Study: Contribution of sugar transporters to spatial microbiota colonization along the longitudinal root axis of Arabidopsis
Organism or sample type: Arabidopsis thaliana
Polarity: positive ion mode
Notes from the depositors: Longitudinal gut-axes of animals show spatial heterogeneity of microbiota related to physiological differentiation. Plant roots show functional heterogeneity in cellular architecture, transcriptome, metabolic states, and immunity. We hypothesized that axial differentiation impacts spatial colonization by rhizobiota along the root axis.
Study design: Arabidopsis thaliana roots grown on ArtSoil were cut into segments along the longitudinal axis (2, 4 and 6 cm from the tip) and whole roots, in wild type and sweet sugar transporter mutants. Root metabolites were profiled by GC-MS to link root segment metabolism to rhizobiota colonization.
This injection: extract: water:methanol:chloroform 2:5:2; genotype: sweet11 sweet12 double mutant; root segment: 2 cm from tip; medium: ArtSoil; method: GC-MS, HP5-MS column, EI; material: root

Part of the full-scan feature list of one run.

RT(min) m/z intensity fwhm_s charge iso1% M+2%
9.90 72.1 6.5e3 2 - - -
9.90 191.1 6.2e3 1 1 22 -
9.90 230.1 5.6e3 2 - - -
9.90 84.1 5.0e3 2 - - -
9.90 86.0 4.9e3 2 - - -
9.90 70.1 4.1e3 2 - - -
9.90 174.0 4.0e3 1 - - -
9.90 159.0 3.8e3 2 - - -
9.90 172.0 3.8e3 2 - - -
9.90 186.0 3.6e3 2 - - -
9.90 205.0 3.3e3 1 - - -
9.90 135.0 3.1e3 2 - - -
9.90 188.0 2.8e3 1 - - -
9.90 231.0 2.5e3 2 - - -
9.90 190.0 2.0e3 1 - - -
9.90 144.0 1.9e3 2 - - -
9.91 113.1 3.4e3 2 - - -
9.91 198.1 3.2e3 1 - - -
9.91 112.1 2.9e3 2 - - -
9.91 71.1 1.7e4 1 - - -
9.91 85.1 1.2e4 2 - - -
9.91 87.0 6.3e3 2 - - -
9.91 99.1 4.5e3 2 - - -
9.91 98.0 3.3e3 2 - - -
9.91 154.0 2.8e3 2 - - -
9.91 173.0 2.2e3 2 - - -
9.91 141.1 2.1e3 2 - - -
9.91 228.1 7.0e3 1 1 23 -
9.91 89.0 4.3e3 2 - - -
9.91 83.0 4.3e3 2 - - -
9.91 97.0 3.7e3 2 - - -
9.91 157.0 3.2e3 2 - - -
9.91 171.0 2.0e3 4 - - -
9.94 142.1 3.1e3 2 - - -
9.95 174.1 4.5e3 1 1 14 8
9.96 228.0 3.0e3 2 - - -
9.97 96.0 1.9e3 2 - - -
9.99 337.1 4.2e3 1 1 23 -
9.99 181.1 2.8e3 2 1 23 19
9.99 153.0 2.4e3 2 - - -
9.99 238.0 2.1e3 2 - - -
9.99 283.1 7.7e3 2 1 23 10
9.99 156.1 2.6e3 2 - - -
9.99 281.0 1.5e4 2 1 28 -
9.99 355.1 8.8e3 2 1 36 28
9.99 191.0 4.7e3 2 1 20 22
9.99 158.0 3.3e3 2 - - -
9.99 444.1 2.3e3 1 - - -
9.99 205.0 2.1e3 2 - - -
9.99 445.1 2.0e3 1 1 38 19
10.00 267.0 9.6e3 2 1 26 21
10.00 261.1 5.5e3 2 1 27 12
10.00 443.1 4.7e3 2 - - -
10.00 97.0 2.7e3 4 - - -
10.00 239.1 8.1e3 2 1 23 10
10.00 254.1 5.2e3 2 1 29 16
10.01 146.0 3.5e3 2 - - -
10.01 305.0 2.6e3 1 1 25 12
10.03 143.1 5.3e3 2 - - -
10.04 72.1 1.1e4 2 - - -
10.04 114.1 7.3e3 1 - - -
10.04 128.1 5.3e3 2 - - -
10.04 111.1 5.2e3 1 - - -
10.04 95.0 2.0e3 2 - - -
10.04 145.1 1.2e4 2 - - -
10.04 303.2 1.9e3 2 - - -
10.04 219.1 2.0e3 2 - - -
10.05 243.1 2.5e3 2 - - -
10.06 139.0 2.3e3 2 - - -
10.06 181.0 2.0e3 2 - - -
10.07 102.0 3.0e3 2 - - -
10.07 220.1 1.2e4 2 1 19 9
10.07 154.1 4.1e3 2 - - -
10.08 129.0 6.2e3 2 - - -
10.08 143.1 5.1e3 2 - - -
10.08 141.1 3.5e3 2 - - -
10.08 159.1 3.3e3 1 - - -
10.08 104.0 2.3e3 2 - - -
10.09 141.0 3.3e3 2 - - -
10.09 204.0 2.0e3 4 - - -
10.09 160.0 1.9e3 2 - - -
10.09 217.0 2.2e3 2 - - -
10.13 97.0 1.9e3 2 - - -
10.14 143.0 3.1e3 2 - - -
10.14 141.0 2.1e3 2 - - -
10.14 103.0 6.2e3 2 - - -
10.15 229.0 3.0e3 1 1 22 -
10.15 219.1 2.4e3 2 - - -
10.17 114.1 5.3e3 2 - - -
10.21 373.1 1.0e4 2 1 37 19
10.21 129.1 2.7e3 2 - - -
10.22 245.0 2.7e3 2 1 29 20
10.22 160.1 1.7e4 2 1 16 -
10.22 130.0 9.6e3 2 - - -
10.22 117.0 7.0e3 2 - - -
10.22 116.0 5.4e3 2 - - -
10.24 102.1 3.7e3 2 - - -
10.24 125.0 2.0e3 2 - - -
10.25 162.0 2.4e3 2 - - -
10.25 218.1 5.2e3 1 1 22 -
